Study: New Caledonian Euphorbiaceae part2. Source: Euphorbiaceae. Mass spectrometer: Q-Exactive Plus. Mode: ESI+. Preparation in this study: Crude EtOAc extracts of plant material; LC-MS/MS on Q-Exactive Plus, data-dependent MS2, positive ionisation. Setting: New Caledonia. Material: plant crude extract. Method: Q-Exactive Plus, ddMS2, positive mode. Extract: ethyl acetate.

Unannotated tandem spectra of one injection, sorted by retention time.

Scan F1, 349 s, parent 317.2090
peak 81.070 / 4
peak 107.086 / 3
peak 264.726 / 3
peak 317.209 / 100

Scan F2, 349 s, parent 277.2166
peak 55.055 / 18
peak 67.055 / 36
peak 69.071 / 19
peak 71.086 / 40
peak 79.055 / 52
peak 81.071 / 56
peak 83.086 / 16
peak 91.055 / 17
peak 93.070 / 100
peak 95.086 / 41
peak 97.102 / 7
peak 99.081 / 17
peak 105.070 / 17
peak 107.086 / 76
peak 109.102 / 16
peak 119.086 / 17
peak 121.102 / 67
peak 133.101 / 16
peak 135.117 / 87
peak 147.117 / 11
peak 149.133 / 24
peak 151.112 / 15
peak 161.133 / 11
peak 163.113 / 7
peak 163.149 / 6
peak 179.143 / 16
peak 221.154 / 7
peak 277.217 / 31

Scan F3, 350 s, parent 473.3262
peak 63.991 / 63
peak 63.994 / 38
peak 81.070 / 31
peak 85.065 / 58
peak 95.086 / 78
peak 107.086 / 67
peak 109.101 / 63
peak 119.086 / 67
peak 121.101 / 71
peak 123.117 / 31
peak 133.101 / 100
peak 135.117 / 62
peak 145.101 / 41
peak 147.117 / 76
peak 149.132 / 40
peak 159.117 / 56
peak 161.133 / 90
peak 173.132 / 63
peak 175.148 / 68
peak 187.148 / 63
peak 189.128 / 33
peak 193.159 / 32
peak 201.164 / 39
peak 205.159 / 32
peak 207.139 / 32
peak 221.153 / 42
peak 367.299 / 34
peak 409.311 / 41

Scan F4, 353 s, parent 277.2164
peak 55.019 / 9
peak 55.055 / 20
peak 57.071 / 10
peak 67.055 / 30
peak 69.071 / 22
peak 71.086 / 14
peak 79.055 / 47
peak 81.070 / 51
peak 83.086 / 13
peak 91.055 / 16
peak 93.070 / 100
peak 95.086 / 38
peak 97.101 / 9
peak 105.070 / 19
peak 107.086 / 58
peak 109.101 / 19
peak 119.086 / 17
peak 121.101 / 38
peak 125.096 / 9
peak 133.101 / 18
peak 135.117 / 40
peak 147.117 / 17
peak 149.133 / 21
peak 151.112 / 8
peak 161.133 / 16
peak 163.148 / 11
peak 235.169 / 31
peak 277.216 / 23

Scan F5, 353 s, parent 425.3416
peak 81.070 / 49
peak 85.065 / 79
peak 93.070 / 28
peak 95.086 / 100
peak 105.070 / 26
peak 107.086 / 60
peak 109.101 / 80
peak 119.086 / 54
peak 121.101 / 82
peak 123.117 / 38
peak 133.101 / 66
peak 135.117 / 59
peak 145.101 / 58
peak 147.117 / 65
peak 149.133 / 40
peak 159.117 / 56
peak 161.133 / 70
peak 163.148 / 33
peak 173.132 / 48
peak 175.148 / 54
peak 187.148 / 80
peak 189.164 / 40
peak 201.164 / 85
peak 203.180 / 37
peak 205.158 / 26
peak 213.164 / 23
peak 215.179 / 45
peak 407.331 / 47

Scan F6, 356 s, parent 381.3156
peak 81.070 / 58
peak 93.070 / 35
peak 95.086 / 79
peak 105.070 / 29
peak 107.086 / 79
peak 109.101 / 100
peak 119.086 / 53
peak 121.101 / 76
peak 123.117 / 41
peak 133.101 / 51
peak 135.117 / 50
peak 145.101 / 31
peak 147.117 / 50
peak 149.132 / 44
peak 159.117 / 49
peak 161.132 / 64
peak 163.148 / 80
peak 173.132 / 35
peak 175.148 / 97
peak 187.148 / 35
peak 189.164 / 49
peak 201.164 / 61
peak 213.164 / 27
peak 215.179 / 32
peak 219.174 / 33
peak 229.195 / 22
peak 363.305 / 27
peak 381.319 / 24

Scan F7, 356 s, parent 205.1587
peak 55.055 / 8
peak 69.071 / 18
peak 81.070 / 35
peak 83.086 / 11
peak 91.055 / 10
peak 93.070 / 26
peak 95.086 / 37
peak 97.101 / 9
peak 105.070 / 34
peak 107.086 / 40
peak 109.101 / 38
peak 113.964 / 15
peak 119.086 / 14
peak 121.101 / 79
peak 122.104 / 6
peak 123.117 / 19
peak 131.085 / 8
peak 133.101 / 100
peak 134.105 / 9
peak 135.117 / 38
peak 145.101 / 16
peak 147.117 / 11
peak 149.133 / 61
peak 159.117 / 9
peak 161.132 / 10
peak 163.148 / 14
peak 187.148 / 12
peak 205.159 / 23

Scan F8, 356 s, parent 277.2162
peak 55.055 / 37
peak 64.073 / 15
peak 67.055 / 79
peak 69.071 / 77
peak 71.086 / 23
peak 79.055 / 66
peak 81.034 / 78
peak 81.070 / 80
peak 83.050 / 28
peak 83.086 / 18
peak 91.055 / 36
peak 93.070 / 100
peak 95.050 / 70
peak 95.086 / 44
peak 105.070 / 38
peak 107.086 / 62
peak 109.065 / 15
peak 109.102 / 33
peak 119.086 / 30
peak 121.101 / 30
peak 133.101 / 36
peak 135.117 / 21
peak 147.117 / 31
peak 149.132 / 16
peak 151.112 / 39
peak 161.132 / 22
peak 165.128 / 34
peak 277.216 / 52

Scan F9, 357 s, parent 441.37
peak 69.071 / 20
peak 81.070 / 44
peak 83.086 / 17
peak 93.070 / 30
peak 95.086 / 100
peak 105.070 / 26
peak 107.086 / 67
peak 109.102 / 91
peak 119.086 / 40
peak 121.101 / 79
peak 123.117 / 44
peak 133.101 / 74
peak 135.117 / 55
peak 145.101 / 32
peak 147.117 / 54
peak 149.133 / 55
peak 159.117 / 36
peak 161.133 / 62
peak 163.149 / 32
peak 173.133 / 33
peak 175.148 / 42
peak 177.164 / 18
peak 187.148 / 35
peak 189.164 / 35
peak 201.164 / 34
peak 203.180 / 29
peak 205.159 / 24
peak 215.180 / 25

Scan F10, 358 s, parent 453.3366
peak 64.070 / 37
peak 69.071 / 29
peak 81.070 / 53
peak 93.070 / 33
peak 95.086 / 100
peak 105.070 / 33
peak 107.086 / 74
peak 109.102 / 70
peak 119.086 / 48
peak 121.101 / 77
peak 123.117 / 44
peak 133.101 / 76
peak 135.117 / 60
peak 145.101 / 44
peak 147.117 / 67
peak 149.133 / 42
peak 159.117 / 50
peak 161.096 / 30
peak 161.133 / 61
peak 171.117 / 37
peak 173.133 / 37
peak 175.112 / 34
peak 175.148 / 42
peak 185.133 / 40
peak 187.148 / 31
peak 189.128 / 27
peak 191.107 / 28
peak 199.149 / 29

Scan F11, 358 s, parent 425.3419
peak 81.070 / 29
peak 85.065 / 62
peak 93.070 / 21
peak 95.086 / 78
peak 99.081 / 27
peak 105.070 / 25
peak 107.086 / 61
peak 109.101 / 91
peak 119.086 / 45
peak 121.101 / 68
peak 123.117 / 43
peak 133.101 / 100
peak 135.117 / 47
peak 145.101 / 47
peak 147.117 / 46
peak 149.133 / 39
peak 159.117 / 41
peak 161.132 / 64
peak 163.148 / 27
peak 173.133 / 36
peak 175.148 / 36
peak 187.148 / 52
peak 189.164 / 29
peak 193.159 / 25
peak 201.164 / 53
peak 203.180 / 21
peak 205.159 / 32
peak 215.179 / 32

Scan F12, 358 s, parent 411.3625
peak 67.055 / 11
peak 69.070 / 14
peak 81.070 / 50
peak 85.065 / 14
peak 93.070 / 23
peak 95.086 / 79
peak 105.070 / 12
peak 107.086 / 42
peak 109.101 / 100
peak 119.086 / 26
peak 121.101 / 65
peak 123.117 / 53
peak 133.101 / 27
peak 135.117 / 46
peak 137.133 / 15
peak 147.117 / 25
peak 149.132 / 24
peak 159.117 / 13
peak 161.132 / 28
peak 163.148 / 17
peak 173.132 / 14
peak 175.148 / 34
peak 177.164 / 13
peak 187.148 / 12
peak 189.164 / 22
peak 191.179 / 12
peak 203.179 / 22
peak 217.195 / 22

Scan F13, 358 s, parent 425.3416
peak 81.070 / 35
peak 85.065 / 74
peak 93.070 / 23
peak 95.086 / 82
peak 99.081 / 31
peak 105.070 / 25
peak 107.086 / 68
peak 109.101 / 92
peak 119.086 / 47
peak 121.101 / 68
peak 123.117 / 47
peak 133.101 / 100
peak 135.117 / 56
peak 145.101 / 48
peak 147.117 / 58
peak 149.132 / 38
peak 159.117 / 47
peak 161.133 / 77
peak 163.148 / 28
peak 173.133 / 37
peak 175.148 / 41
peak 187.148 / 59
peak 189.164 / 29
peak 193.159 / 27
peak 201.164 / 51
peak 203.180 / 19
peak 205.159 / 30
peak 215.179 / 32

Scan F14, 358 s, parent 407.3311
peak 81.070 / 36
peak 85.065 / 52
peak 95.086 / 79
peak 105.070 / 37
peak 107.086 / 69
peak 109.101 / 77
peak 119.086 / 59
peak 121.101 / 80
peak 123.117 / 31
peak 133.101 / 51
peak 135.117 / 45
peak 145.101 / 100
peak 147.117 / 64
peak 149.133 / 34
peak 159.117 / 63
peak 161.132 / 70
peak 163.148 / 37
peak 171.117 / 29
peak 173.133 / 57
peak 175.148 / 48
peak 185.132 / 29
peak 187.148 / 89
peak 189.164 / 46
peak 201.164 / 93
peak 203.179 / 50
peak 205.159 / 72
peak 215.179 / 40
peak 407.331 / 83

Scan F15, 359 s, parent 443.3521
peak 69.070 / 25
peak 81.071 / 46
peak 83.086 / 22
peak 85.065 / 33
peak 93.070 / 27
peak 95.086 / 100
peak 105.070 / 22
peak 107.086 / 58
peak 109.101 / 72
peak 119.086 / 52
peak 121.101 / 67
peak 123.117 / 40
peak 133.101 / 53
peak 135.117 / 53
peak 145.101 / 25
peak 147.117 / 46
peak 149.133 / 42
peak 159.117 / 33
peak 161.132 / 53
peak 163.148 / 34
peak 173.133 / 23
peak 175.148 / 34
peak 187.148 / 31
peak 189.165 / 31
peak 201.163 / 29
peak 203.180 / 25
peak 205.159 / 32
peak 215.180 / 19

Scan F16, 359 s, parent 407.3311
peak 81.070 / 41
peak 85.065 / 56
peak 93.070 / 30
peak 95.086 / 89
peak 105.070 / 43
peak 107.086 / 73
peak 109.101 / 81
peak 119.086 / 65
peak 121.101 / 88
peak 133.101 / 56
peak 135.117 / 46
peak 145.101 / 100
peak 147.117 / 68
peak 149.132 / 36
peak 159.117 / 63
peak 161.133 / 70
peak 163.148 / 33
peak 171.117 / 30
peak 173.133 / 53
peak 175.148 / 49
peak 185.133 / 30
peak 187.148 / 78
peak 189.164 / 40
peak 201.164 / 86
peak 203.180 / 38
peak 205.159 / 58
peak 215.179 / 38
peak 407.331 / 45

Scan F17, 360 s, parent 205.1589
peak 59.050 / 3
peak 69.070 / 3
peak 79.055 / 3
peak 81.070 / 9
peak 85.065 / 8
peak 91.055 / 9
peak 93.070 / 9
peak 95.086 / 11
peak 99.081 / 4
peak 105.070 / 33
peak 107.086 / 11
peak 109.102 / 12
peak 113.964 / 3
peak 119.086 / 8
peak 121.101 / 26
peak 123.117 / 3
peak 131.086 / 5
peak 133.101 / 100
peak 134.105 / 8
peak 135.117 / 8
peak 145.101 / 14
peak 147.117 / 9
peak 149.133 / 11
peak 159.117 / 7
peak 161.133 / 7
peak 163.148 / 7
peak 187.149 / 9
peak 205.159 / 11

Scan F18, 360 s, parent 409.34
peak 81.070 / 52
peak 85.065 / 68
peak 95.086 / 100
peak 105.070 / 45
peak 107.086 / 84
peak 109.102 / 86
peak 119.086 / 64
peak 121.101 / 80
peak 123.117 / 39
peak 133.101 / 59
peak 135.117 / 45
peak 145.101 / 78
peak 146.105 / 51
peak 147.117 / 61
peak 148.120 / 40
peak 159.117 / 68
peak 160.120 / 47
peak 161.133 / 54
peak 162.136 / 50
peak 173.133 / 56
peak 174.136 / 48
peak 175.149 / 40
peak 187.148 / 65
peak 188.152 / 58
peak 201.164 / 62
peak 202.167 / 67
peak 206.162 / 39
peak 216.183 / 37

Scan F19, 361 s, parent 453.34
peak 69.070 / 31
peak 81.070 / 49
peak 93.070 / 37
peak 95.086 / 100
peak 105.070 / 30
peak 107.086 / 72
peak 109.101 / 72
peak 119.086 / 56
peak 121.101 / 87
peak 123.117 / 53
peak 133.101 / 67
peak 135.117 / 55
peak 145.101 / 41
peak 147.117 / 60
peak 149.133 / 25
peak 159.117 / 48
peak 161.133 / 57
peak 171.117 / 25
peak 173.133 / 40
peak 175.148 / 34
peak 185.133 / 27
peak 187.148 / 38
peak 189.164 / 30
peak 201.164 / 41
peak 203.179 / 26
peak 215.180 / 22
peak 435.325 / 22
peak 453.335 / 24

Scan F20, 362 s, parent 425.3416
peak 64.071 / 47
peak 81.070 / 38
peak 85.065 / 70
peak 95.086 / 83
peak 99.081 / 25
peak 105.070 / 23
peak 107.086 / 80
peak 109.101 / 100
peak 119.085 / 52
peak 121.101 / 82
peak 123.117 / 57
peak 133.101 / 98
peak 135.117 / 53
peak 145.101 / 44
peak 147.117 / 58
peak 149.132 / 41
peak 159.117 / 41
peak 161.133 / 74
peak 163.148 / 41
peak 173.133 / 42
peak 175.148 / 41
peak 187.148 / 61
peak 189.164 / 31
peak 199.148 / 23
peak 201.164 / 55
peak 203.180 / 24
peak 205.158 / 44
peak 215.179 / 32

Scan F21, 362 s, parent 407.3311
peak 81.070 / 51
peak 85.065 / 37
peak 95.086 / 100
peak 105.070 / 30
peak 107.086 / 79
peak 109.101 / 89
peak 119.086 / 68
peak 121.101 / 80
peak 123.117 / 41
peak 133.101 / 62
peak 135.117 / 50
peak 145.101 / 76
peak 147.117 / 61
peak 149.133 / 40
peak 159.117 / 73
peak 161.132 / 66
peak 163.148 / 33
peak 173.133 / 66
peak 175.148 / 55
peak 185.133 / 31
peak 187.148 / 82
peak 189.164 / 47
peak 199.149 / 31
peak 201.164 / 73
peak 203.180 / 38
peak 205.159 / 42
peak 215.179 / 43
peak 407.331 / 81

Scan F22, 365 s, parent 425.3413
peak 69.070 / 30
peak 81.070 / 48
peak 85.065 / 34
peak 93.070 / 26
peak 95.086 / 100
peak 105.070 / 24
peak 107.086 / 63
peak 109.101 / 85
peak 119.086 / 39
peak 121.101 / 64
peak 123.117 / 54
peak 133.101 / 62
peak 135.117 / 50
peak 137.132 / 20
peak 145.101 / 36
peak 147.117 / 52
peak 149.132 / 34
peak 159.117 / 39
peak 161.133 / 53
peak 163.148 / 22
peak 173.133 / 33
peak 175.148 / 33
peak 185.132 / 18
peak 187.148 / 45
peak 189.164 / 34
peak 201.164 / 43
peak 203.180 / 22
peak 215.179 / 25

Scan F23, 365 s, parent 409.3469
peak 69.071 / 22
peak 81.070 / 47
peak 93.070 / 25
peak 95.086 / 100
peak 107.086 / 74
peak 109.102 / 98
peak 119.086 / 42
peak 121.101 / 83
peak 123.117 / 35
peak 133.101 / 63
peak 135.117 / 60
peak 145.101 / 31
peak 147.117 / 48
peak 149.133 / 44
peak 151.148 / 45
peak 159.117 / 34
peak 161.132 / 45
peak 163.148 / 33
peak 173.133 / 31
peak 175.148 / 54
peak 177.164 / 48
peak 187.148 / 44
peak 189.164 / 42
peak 193.159 / 71
peak 201.164 / 30
peak 203.179 / 33
peak 215.179 / 25
peak 217.195 / 26

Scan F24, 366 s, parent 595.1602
peak 63.967 / 1
peak 63.970 / 3
peak 133.065 / 2
peak 135.044 / 18
peak 136.048 / 1
peak 211.112 / 1
peak 284.069 / 1
peak 297.077 / 1
peak 298.083 / 1
peak 402.074 / 1
peak 403.080 / 2
peak 404.087 / 2
peak 430.068 / 3
peak 445.091 / 2
peak 448.080 / 1
peak 463.103 / 9
peak 464.107 / 1
peak 549.117 / 3
peak 551.133 / 1
peak 563.135 / 1
peak 579.129 / 2
peak 580.136 / 10
peak 581.140 / 2
peak 595.160 / 100

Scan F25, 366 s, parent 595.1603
peak 64.029 / 3
peak 133.065 / 2
peak 135.044 / 27
peak 136.048 / 3
peak 284.069 / 1
peak 297.076 / 3
peak 298.082 / 2
peak 299.090 / 1
peak 323.093 / 1
peak 402.074 / 1
peak 403.079 / 3
peak 404.088 / 3
peak 405.092 / 1
peak 430.067 / 3
peak 431.075 / 2
peak 445.094 / 2
peak 448.079 / 2
peak 463.102 / 11
peak 464.105 / 4
peak 549.118 / 4
peak 550.125 / 2
peak 551.133 / 2
peak 552.138 / 1
peak 563.131 / 2
peak 579.129 / 3
peak 580.136 / 14
peak 581.139 / 7
peak 595.160 / 100

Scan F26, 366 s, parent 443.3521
peak 64.066 / 33
peak 69.071 / 28
peak 81.070 / 41
peak 83.086 / 14
peak 85.065 / 18
peak 93.070 / 15
peak 95.086 / 100
peak 105.070 / 17
peak 107.086 / 36
peak 109.101 / 54
peak 119.086 / 26
peak 121.101 / 44
peak 123.081 / 12
peak 123.117 / 39
peak 133.101 / 28
peak 135.117 / 25
peak 145.101 / 21
peak 147.117 / 25
peak 149.133 / 15
peak 151.112 / 28
peak 159.117 / 18
peak 161.133 / 29
peak 163.148 / 16
peak 173.132 / 19
peak 175.148 / 20
peak 187.148 / 35
peak 189.164 / 16
peak 201.164 / 25

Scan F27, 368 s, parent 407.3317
peak 69.071 / 34
peak 81.070 / 46
peak 85.065 / 31
peak 93.071 / 29
peak 95.086 / 100
peak 107.086 / 66
peak 109.102 / 80
peak 119.086 / 53
peak 121.102 / 64
peak 123.117 / 34
peak 133.101 / 51
peak 135.117 / 46
peak 145.101 / 47
peak 147.117 / 55
peak 149.133 / 29
peak 159.117 / 64
peak 161.133 / 53
peak 171.117 / 25
peak 173.133 / 55
peak 175.149 / 35
peak 185.133 / 31
peak 187.148 / 83
peak 189.164 / 34
peak 199.148 / 33
peak 201.164 / 54
peak 213.164 / 35
peak 215.180 / 47
peak 407.332 / 63

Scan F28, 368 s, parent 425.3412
peak 69.071 / 42
peak 81.070 / 54
peak 85.065 / 34
peak 93.070 / 34
peak 95.086 / 100
peak 105.070 / 26
peak 107.086 / 66
peak 109.102 / 93
peak 119.086 / 45
peak 121.101 / 72
peak 123.117 / 39
peak 133.101 / 61
peak 135.117 / 56
peak 145.101 / 42
peak 147.117 / 60
peak 149.133 / 43
peak 159.117 / 48
peak 161.132 / 53
peak 163.148 / 30
peak 173.133 / 35
peak 175.148 / 35
peak 187.148 / 48
peak 189.164 / 34
peak 201.164 / 41
peak 203.180 / 22
peak 205.159 / 22
peak 215.179 / 26
peak 407.334 / 21

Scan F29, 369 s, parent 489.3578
peak 69.070 / 40
peak 81.070 / 47
peak 83.086 / 38
peak 93.070 / 39
peak 95.086 / 100
peak 105.070 / 31
peak 107.086 / 55
peak 109.101 / 76
peak 119.086 / 57
peak 121.101 / 86
peak 123.117 / 60
peak 133.101 / 56
peak 135.117 / 63
peak 145.101 / 39
peak 147.117 / 58
peak 149.133 / 50
peak 159.117 / 44
peak 161.133 / 30
peak 163.148 / 31
peak 171.117 / 39
peak 173.133 / 46
peak 175.148 / 46
peak 185.132 / 39
peak 187.148 / 47
peak 199.149 / 39
peak 405.315 / 35
peak 417.316 / 28
peak 435.325 / 38

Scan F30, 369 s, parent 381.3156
peak 81.070 / 69
peak 93.070 / 39
peak 95.086 / 93
peak 99.081 / 37
peak 105.070 / 29
peak 107.086 / 100
peak 109.101 / 68
peak 119.086 / 50
peak 121.101 / 82
peak 133.101 / 61
peak 135.117 / 64
peak 145.101 / 35
peak 147.117 / 47
peak 149.133 / 50
peak 159.117 / 58
peak 161.132 / 76
peak 163.148 / 79
peak 173.133 / 51
peak 175.148 / 78
peak 187.148 / 45
peak 189.164 / 47
peak 193.159 / 39
peak 201.164 / 65
peak 213.164 / 50
peak 215.179 / 31
peak 227.179 / 57
peak 309.257 / 29
peak 381.318 / 36

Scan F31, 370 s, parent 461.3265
peak 69.070 / 40
peak 81.070 / 45
peak 83.086 / 31
peak 93.070 / 33
peak 95.086 / 62
peak 107.086 / 51
peak 109.101 / 61
peak 119.086 / 36
peak 121.101 / 100
peak 123.117 / 42
peak 125.096 / 45
peak 131.086 / 25
peak 133.101 / 50
peak 135.117 / 50
peak 145.101 / 42
peak 147.117 / 48
peak 149.132 / 55
peak 153.091 / 27
peak 159.116 / 39
peak 161.132 / 30
peak 171.117 / 39
peak 173.132 / 39
peak 175.148 / 42
peak 185.133 / 48
peak 187.148 / 26
peak 189.163 / 37
peak 199.148 / 33
peak 201.163 / 31

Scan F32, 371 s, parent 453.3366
peak 55.055 / 21
peak 69.071 / 32
peak 81.070 / 50
peak 83.050 / 100
peak 93.070 / 34
peak 95.086 / 93
peak 105.070 / 21
peak 107.086 / 65
peak 109.101 / 80
peak 119.086 / 43
peak 121.101 / 91
peak 123.117 / 50
peak 133.101 / 51
peak 135.117 / 54
peak 145.101 / 24
peak 147.117 / 46
peak 149.133 / 28
peak 159.116 / 42
peak 161.132 / 34
peak 171.117 / 27
peak 173.133 / 38
peak 175.148 / 33
peak 177.164 / 25
peak 185.133 / 23
peak 187.148 / 32
peak 201.164 / 24
peak 435.327 / 25
peak 453.341 / 31

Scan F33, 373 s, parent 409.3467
peak 81.070 / 43
peak 93.070 / 24
peak 95.086 / 79
peak 105.070 / 17
peak 107.086 / 54
peak 109.101 / 100
peak 119.086 / 40
peak 121.101 / 77
peak 123.117 / 44
peak 133.101 / 45
peak 135.117 / 54
peak 145.101 / 19
peak 147.117 / 46
peak 149.133 / 37
peak 151.148 / 15
peak 159.117 / 29
peak 161.132 / 36
peak 163.148 / 21
peak 173.132 / 34
peak 175.148 / 32
peak 177.164 / 28
peak 187.148 / 30
peak 189.164 / 43
peak 193.159 / 22
peak 201.164 / 24
peak 203.180 / 28
peak 217.195 / 21
peak 231.174 / 29

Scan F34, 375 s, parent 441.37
peak 69.071 / 30
peak 81.070 / 64
peak 83.086 / 23
peak 93.070 / 34
peak 95.086 / 100
peak 105.070 / 27
peak 107.086 / 71
peak 109.102 / 100
peak 119.086 / 42
peak 121.101 / 92
peak 123.117 / 91
peak 133.101 / 66
peak 135.117 / 77
peak 137.133 / 22
peak 145.101 / 43
peak 147.117 / 54
peak 149.132 / 49
peak 159.117 / 47
peak 161.132 / 42
peak 163.148 / 28
peak 173.133 / 31
peak 175.148 / 36
peak 177.164 / 24
peak 187.148 / 38
peak 189.163 / 27
peak 201.164 / 33
peak 203.179 / 21
peak 227.179 / 33

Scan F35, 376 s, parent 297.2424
peak 55.055 / 8
peak 57.034 / 8
peak 57.071 / 30
peak 67.055 / 23
peak 69.070 / 17
peak 71.013 / 5
peak 71.086 / 28
peak 79.055 / 6
peak 81.070 / 39
peak 83.086 / 17
peak 93.070 / 12
peak 95.086 / 46
peak 97.102 / 11
peak 107.086 / 11
peak 109.101 / 25
peak 111.081 / 4
peak 113.060 / 3
peak 121.101 / 16
peak 123.117 / 8
peak 125.097 / 3
peak 135.117 / 12
peak 141.127 / 9
peak 149.133 / 3
peak 151.148 / 3
peak 169.159 / 23
peak 183.138 / 100
peak 184.141 / 6
peak 251.237 / 8

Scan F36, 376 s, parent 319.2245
peak 55.055 / 2
peak 57.070 / 4
peak 67.055 / 2
peak 69.070 / 3
peak 81.070 / 4
peak 89.060 / 3
peak 95.086 / 5
peak 107.086 / 2
peak 109.101 / 8
peak 116.973 / 3
peak 147.116 / 2
peak 182.994 / 4
peak 192.979 / 13
peak 210.990 / 100
peak 211.994 / 4
peak 224.969 / 3
peak 229.000 / 5
peak 234.006 / 14
peak 305.118 / 3
peak 319.221 / 20

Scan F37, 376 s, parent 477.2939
peak 64.035 / 5
peak 155.067 / 2
peak 208.094 / 12
peak 292.188 / 67
peak 293.192 / 8
peak 378.225 / 5
peak 391.220 / 10
peak 406.256 / 100
peak 407.260 / 15
peak 477.293 / 62

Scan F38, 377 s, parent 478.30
peak 64.033 / 3
peak 112.037 / 2
peak 155.068 / 4
peak 208.094 / 15
peak 209.098 / 2
peak 292.188 / 76
peak 293.191 / 22
peak 378.225 / 5
peak 379.228 / 2
peak 391.220 / 10
peak 392.223 / 4
peak 406.256 / 100
peak 407.260 / 50
peak 408.263 / 5
peak 478.297 / 36

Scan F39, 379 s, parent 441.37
peak 69.071 / 37
peak 81.071 / 57
peak 93.070 / 36
peak 95.086 / 100
peak 105.070 / 33
peak 107.086 / 70
peak 109.102 / 93
peak 119.086 / 55
peak 121.102 / 86
peak 123.117 / 54
peak 133.101 / 70
peak 135.117 / 61
peak 137.133 / 34
peak 145.101 / 29
peak 147.117 / 61
peak 149.133 / 36
peak 153.128 / 39
peak 159.117 / 33
peak 161.133 / 55
peak 163.148 / 24
peak 173.132 / 27
peak 175.148 / 35
peak 177.164 / 35
peak 187.148 / 27
peak 189.164 / 44
peak 201.164 / 55
peak 203.180 / 69
peak 215.179 / 27

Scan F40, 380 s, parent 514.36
peak 477.332 / 3
peak 495.344 / 99
peak 496.348 / 100
peak 497.351 / 14
peak 514.359 / 10

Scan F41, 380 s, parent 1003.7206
peak 477.332 / 3
peak 495.344 / 100
peak 496.348 / 16
peak 513.355 / 32
peak 514.358 / 5

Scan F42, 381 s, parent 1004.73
peak 477.333 / 3
peak 495.345 / 100
peak 496.348 / 44
peak 497.352 / 4
peak 513.355 / 32
peak 514.359 / 14

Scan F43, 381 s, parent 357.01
peak 95.086 / 1
peak 268.994 / 1
peak 313.992 / 4
peak 320.043 / 1
peak 322.042 / 2
peak 340.995 / 1
peak 341.987 / 11
peak 342.989 / 1
peak 357.011 / 100

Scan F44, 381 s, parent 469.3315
peak 81.070 / 47
peak 95.086 / 91
peak 107.086 / 64
peak 109.102 / 82
peak 119.086 / 62
peak 121.101 / 81
peak 123.117 / 55
peak 133.101 / 79
peak 135.117 / 77
peak 147.117 / 85
peak 149.133 / 42
peak 159.117 / 37
peak 161.133 / 100
peak 173.132 / 37
peak 175.148 / 38
peak 177.091 / 40
peak 179.107 / 64
peak 187.148 / 30
peak 189.164 / 45
peak 191.179 / 45
peak 192.114 / 55
peak 193.122 / 40
peak 201.164 / 34
peak 203.179 / 59
peak 205.122 / 61
peak 219.138 / 37
peak 233.154 / 34
peak 451.320 / 33

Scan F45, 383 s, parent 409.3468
peak 81.070 / 53
peak 85.065 / 39
peak 93.070 / 29
peak 95.086 / 97
peak 105.070 / 27
peak 107.086 / 63
peak 109.102 / 71
peak 119.086 / 56
peak 121.102 / 80
peak 123.117 / 49
peak 133.101 / 68
peak 135.117 / 70
peak 137.133 / 34
peak 145.101 / 40
peak 147.117 / 54
peak 149.133 / 47
peak 159.117 / 59
peak 161.133 / 100
peak 163.148 / 33
peak 173.133 / 42
peak 175.148 / 42
peak 187.148 / 46
peak 189.164 / 39
peak 191.180 / 30
peak 201.164 / 46
peak 203.180 / 40
peak 205.123 / 29
peak 205.195 / 33

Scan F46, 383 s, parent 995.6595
peak 509.324 / 100
peak 510.328 / 16
peak 527.335 / 10

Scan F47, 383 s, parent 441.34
peak 63.945 / 28
peak 69.070 / 37
peak 81.070 / 48
peak 83.050 / 45
peak 93.070 / 30
peak 95.086 / 100
peak 105.070 / 23
peak 107.086 / 56
peak 109.102 / 84
peak 119.086 / 35
peak 121.101 / 66
peak 123.117 / 46
peak 133.101 / 47
peak 135.117 / 47
peak 147.117 / 40
peak 149.133 / 37
peak 153.127 / 28
peak 159.117 / 27
peak 161.133 / 32
peak 163.148 / 23
peak 173.133 / 23
peak 175.148 / 24
peak 177.164 / 20
peak 187.148 / 24
peak 189.164 / 30
peak 201.164 / 34
peak 203.179 / 42
peak 217.195 / 20

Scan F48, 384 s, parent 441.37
peak 69.071 / 29
peak 81.070 / 44
peak 83.050 / 17
peak 93.070 / 23
peak 95.086 / 100
peak 105.070 / 18
peak 107.086 / 56
peak 109.102 / 76
peak 119.086 / 38
peak 121.101 / 62
peak 123.117 / 46
peak 133.101 / 45
peak 135.117 / 42
peak 145.101 / 18
peak 147.117 / 40
peak 149.133 / 34
peak 153.127 / 44
peak 159.117 / 25
peak 161.133 / 36
peak 163.148 / 20
peak 175.148 / 24
peak 177.164 / 23
peak 187.149 / 17
peak 189.164 / 26
peak 201.164 / 33
peak 203.180 / 47
peak 215.180 / 17
peak 217.195 / 17

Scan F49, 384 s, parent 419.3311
peak 69.070 / 31
peak 81.070 / 50
peak 93.070 / 37
peak 95.086 / 100
peak 105.070 / 40
peak 107.086 / 74
peak 109.101 / 77
peak 119.086 / 55
peak 121.101 / 68
peak 123.117 / 39
peak 131.086 / 34
peak 133.101 / 59
peak 135.117 / 49
peak 145.101 / 60
peak 147.117 / 49
peak 159.117 / 73
peak 161.132 / 53
peak 171.117 / 32
peak 173.132 / 65
peak 175.148 / 40
peak 185.132 / 45
peak 187.148 / 52
peak 199.148 / 44
peak 201.164 / 56
peak 213.164 / 35
peak 215.179 / 49
peak 401.320 / 31
peak 419.330 / 96

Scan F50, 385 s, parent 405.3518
peak 69.071 / 23
peak 81.070 / 44
peak 95.086 / 88
peak 107.086 / 50
peak 109.102 / 66
peak 119.086 / 38
peak 121.101 / 58
peak 123.117 / 51
peak 133.101 / 41
peak 135.117 / 38
peak 137.133 / 25
peak 145.101 / 33
peak 147.117 / 35
peak 149.132 / 24
peak 159.117 / 41
peak 161.133 / 35
peak 163.148 / 25
peak 173.132 / 28
peak 175.148 / 28
peak 187.148 / 34
peak 189.164 / 39
peak 199.148 / 27
peak 201.164 / 50
peak 203.179 / 27
peak 213.164 / 22
peak 215.179 / 28
peak 255.211 / 34
peak 405.352 / 100

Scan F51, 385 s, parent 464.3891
peak 81.070 / 7
peak 93.071 / 4
peak 95.086 / 8
peak 105.070 / 4
peak 107.086 / 7
peak 109.102 / 8
peak 119.086 / 9
peak 121.101 / 5
peak 133.101 / 6
peak 135.117 / 7
peak 145.101 / 5
peak 147.117 / 5
peak 149.133 / 4
peak 159.117 / 6
peak 161.132 / 6
peak 173.133 / 4
peak 175.148 / 4
peak 176.143 / 100
peak 177.148 / 7
peak 185.132 / 3
peak 187.148 / 20
peak 189.165 / 4
peak 201.164 / 14
peak 227.180 / 4
peak 244.206 / 9
peak 258.222 / 3
peak 407.333 / 5
peak 464.389 / 64
